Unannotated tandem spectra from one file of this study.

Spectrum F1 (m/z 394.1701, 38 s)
69.0335 = 1
81.0699 = 19
85.0284 = 7
91.0543 = 1
93.0698 = 5
97.0288 = 2
105.0697 = 1
107.0855 = 5
109.0647 = 16
127.0387 = 1
137.0596 = 100
141.0911 = 3
151.0752 = 30
155.0701 = 18
165.0538 = 2
169.0856 = 16
183.0650 = 27
197.0806 = 66

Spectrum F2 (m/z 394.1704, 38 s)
81.0700 = 2
85.0284 = 2
109.0646 = 2
137.0596 = 28
145.0489 = 1
151.0752 = 10
155.0700 = 5
169.0858 = 9
183.0650 = 28
197.0806 = 100
216.1568 = 1

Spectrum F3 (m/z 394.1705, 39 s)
69.0335 = 7
79.0542 = 6
81.0699 = 100
85.0284 = 10
91.0544 = 10
93.0698 = 11
95.0488 = 3
97.0281 = 3
105.0694 = 3
107.0852 = 5
109.0647 = 59
119.0490 = 3
137.0596 = 63
141.0907 = 4
151.0753 = 17
155.0703 = 13
169.0854 = 3
197.0788 = 2

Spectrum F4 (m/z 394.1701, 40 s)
69.0334 = 9
79.0539 = 8
81.0699 = 100
85.0284 = 4
91.0539 = 7
93.0698 = 8
95.0491 = 8
105.0698 = 3
107.0853 = 3
109.0648 = 56
119.0486 = 2
134.0787 = 2
137.0596 = 63
141.0903 = 3
151.0751 = 19
155.0698 = 13
164.8591 = 2
197.0820 = 2

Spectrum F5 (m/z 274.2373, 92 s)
55.9348 = 19
61.0108 = 61
62.0186 = 42
71.9293 = 15
72.9370 = 19
90.9478 = 65
105.9169 = 53
117.9167 = 47
118.9243 = 75
133.9479 = 52
135.9276 = 85
136.9356 = 17
147.1166 = 90
151.9585 = 100
165.9384 = 32
195.9480 = 53
196.1691 = 62
203.1790 = 98

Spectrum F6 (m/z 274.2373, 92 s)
55.9348 = 4
61.0108 = 19
62.0186 = 8
90.9477 = 14
105.9171 = 21
117.9171 = 13
133.9479 = 27
135.9276 = 14
147.1166 = 22
151.9586 = 36
165.9380 = 13
195.9481 = 100
196.1688 = 19
203.1787 = 51
213.9586 = 25
217.7590 = 5
217.7803 = 4
221.1896 = 12

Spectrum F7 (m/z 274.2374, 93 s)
55.9346 = 30
61.0108 = 85
62.0187 = 9
71.9292 = 8
72.9372 = 38
79.0212 = 31
87.9062 = 10
90.9476 = 79
105.9169 = 16
118.9247 = 100
119.0853 = 10
135.9269 = 11
136.9354 = 55
147.1166 = 40
151.9588 = 14
196.1689 = 14
203.1797 = 9
220.1260 = 10

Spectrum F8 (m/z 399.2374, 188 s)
79.0536 = 8
81.0698 = 13
93.0695 = 30
95.0853 = 10
97.0646 = 30
105.0700 = 11
107.0851 = 11
109.1006 = 12
111.0805 = 86
119.0851 = 8
121.1008 = 14
135.0801 = 8
135.1170 = 9
163.1112 = 29
189.1271 = 85
204.1508 = 100
219.1739 = 45
220.1252 = 12

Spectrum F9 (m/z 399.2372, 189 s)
85.0284 = 2
107.0856 = 1
109.1011 = 1
111.0803 = 6
121.1007 = 2
135.1167 = 1
149.1318 = 4
163.1111 = 6
201.1637 = 1
216.0959 = 4
219.1741 = 100
219.1989 = 2
237.1835 = 1

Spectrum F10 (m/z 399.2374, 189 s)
85.0283 = 3
93.0698 = 2
97.0645 = 6
105.0694 = 1
107.0853 = 2
109.1009 = 4
111.0803 = 19
121.1011 = 6
135.0801 = 4
135.1165 = 6
147.1169 = 6
149.1322 = 1
159.1165 = 1
163.1120 = 7
204.1505 = 8
219.1490 = 2
219.1741 = 100
220.1307 = 1

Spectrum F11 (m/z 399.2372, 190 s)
67.0543 = 13
81.0698 = 9
93.0698 = 23
97.0647 = 31
105.0699 = 15
107.0854 = 21
109.1010 = 18
111.0803 = 100
119.0854 = 12
121.1010 = 21
135.0803 = 18
135.1166 = 15
145.1010 = 11
147.1167 = 20
163.1113 = 23
189.1270 = 86
204.1506 = 96
219.1740 = 54

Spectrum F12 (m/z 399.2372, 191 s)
67.0543 = 12
81.0698 = 10
93.0698 = 23
97.0648 = 32
105.0699 = 15
107.0854 = 21
109.1011 = 15
111.0803 = 100
119.0853 = 13
121.1012 = 18
135.0803 = 17
135.1166 = 15
145.1006 = 9
147.1166 = 22
163.1115 = 24
189.1270 = 80
204.1506 = 89
219.1740 = 51

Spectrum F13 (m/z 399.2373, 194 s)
67.0546 = 6
69.0695 = 6
85.0285 = 6
93.0697 = 27
97.0648 = 19
105.0699 = 10
107.0853 = 27
109.1006 = 22
111.0803 = 100
121.1010 = 23
135.0801 = 10
135.1168 = 11
145.1007 = 10
147.1168 = 17
163.1116 = 20
189.1270 = 71
204.1508 = 80
219.1746 = 41

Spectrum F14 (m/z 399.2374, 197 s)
99.9869 = 6
149.1323 = 8
216.1029 = 29
219.1744 = 100
304.2583 = 6

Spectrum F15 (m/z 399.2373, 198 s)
112.8891 = 9
149.1320 = 12
216.0991 = 38
216.1262 = 12
219.1749 = 100
300.9794 = 15
326.9950 = 18

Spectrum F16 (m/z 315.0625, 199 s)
71.0490 = 9
159.0800 = 8
187.0748 = 8
196.9997 = 45
209.0351 = 8
210.9787 = 11
212.9947 = 10
223.0518 = 31
224.9946 = 81
227.0103 = 26
233.0361 = 26
235.0518 = 17
239.0105 = 12
251.0465 = 82
253.0260 = 22
255.0052 = 100
261.0307 = 8
279.0418 = 31

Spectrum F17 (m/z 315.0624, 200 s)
71.0493 = 8
187.0755 = 7
196.9996 = 39
200.0832 = 7
208.9999 = 6
210.9786 = 10
212.9947 = 11
223.0518 = 28
224.9947 = 81
227.0103 = 23
233.0363 = 25
235.0520 = 12
239.0099 = 13
251.0466 = 76
253.0256 = 22
255.0051 = 100
261.0310 = 9
279.0413 = 29

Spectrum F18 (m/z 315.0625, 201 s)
159.0804 = 13
181.0048 = 9
187.0752 = 11
196.9997 = 100
198.0672 = 11
199.0151 = 13
200.0830 = 8
209.0002 = 14
210.9784 = 30
223.0150 = 10
223.0518 = 18
224.9948 = 32
227.0107 = 26
233.0360 = 17
239.0105 = 11
251.0464 = 27
255.0050 = 39
261.0311 = 8

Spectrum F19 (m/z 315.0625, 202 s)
71.0493 = 5
171.0806 = 4
187.0742 = 4
196.9997 = 43
210.9793 = 5
212.9956 = 6
217.0954 = 14
223.0516 = 27
224.9946 = 81
227.0107 = 26
233.0370 = 24
235.0522 = 11
239.0099 = 11
251.0466 = 72
253.0267 = 22
255.0053 = 100
261.0316 = 6
279.0415 = 31

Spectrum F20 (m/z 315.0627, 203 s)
71.0491 = 9
187.0747 = 9
195.0219 = 8
196.9994 = 48
210.9762 = 6
217.0912 = 21
217.1124 = 6
223.0523 = 34
224.9944 = 81
227.0108 = 34
233.0363 = 28
235.0533 = 10
239.0108 = 11
251.0463 = 100
253.0264 = 27
255.0046 = 91
261.0316 = 8
279.0396 = 36

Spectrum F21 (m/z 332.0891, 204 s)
55.0753 = 25
216.8474 = 29
216.8681 = 64
224.9943 = 33
251.0476 = 51
255.0045 = 100
279.0419 = 32

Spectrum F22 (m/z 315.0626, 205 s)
159.1605 = 11
187.0746 = 19
197.0001 = 100
210.9790 = 41
216.8876 = 22
223.0527 = 13
223.7401 = 10
224.9950 = 22
227.0104 = 17
233.0356 = 14
239.0106 = 15
251.0477 = 21
253.0255 = 14
255.0043 = 22

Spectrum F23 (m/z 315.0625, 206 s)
154.9891 = 39
169.0051 = 97
170.8261 = 25
197.0000 = 100
210.9777 = 23
220.1320 = 38

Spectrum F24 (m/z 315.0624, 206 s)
87.1173 = 17
109.1051 = 16
196.9997 = 31
217.0910 = 68
223.0526 = 19
224.9945 = 100
227.0095 = 22
251.0465 = 74
255.0051 = 96
292.0793 = 20
300.0542 = 18
300.8820 = 17

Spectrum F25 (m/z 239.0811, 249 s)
171.0547 = 1
179.0601 = 100
180.0687 = 1
181.0757 = 28
197.0706 = 12
207.0549 = 29
225.0655 = 9
239.0814 = 1

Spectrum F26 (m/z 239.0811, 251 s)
171.0551 = 1
179.0602 = 100
179.0889 = 1
180.0690 = 1
181.0757 = 27
197.0707 = 13
207.0549 = 27
225.0656 = 10
239.0818 = 1

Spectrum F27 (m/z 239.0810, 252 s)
171.0552 = 1
179.0222 = 1
179.0601 = 100
180.0688 = 1
181.0757 = 28
197.0707 = 15
207.0549 = 25
225.0655 = 12
239.0813 = 1

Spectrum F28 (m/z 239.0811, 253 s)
171.0549 = 2
179.0602 = 100
181.0757 = 29
196.0632 = 1
197.0707 = 18
207.0548 = 22
225.0655 = 16
239.0813 = 1

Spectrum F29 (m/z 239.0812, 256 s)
171.0541 = 1
179.0225 = 1
179.0601 = 100
180.0692 = 1
181.0757 = 28
196.0633 = 1
197.0707 = 18
207.0548 = 21
225.0656 = 15
239.0817 = 1

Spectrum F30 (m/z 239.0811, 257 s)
171.0548 = 1
179.0229 = 1
179.0601 = 100
181.0757 = 29
196.0628 = 1
197.0707 = 19
207.0548 = 21
225.0656 = 17
239.0810 = 1
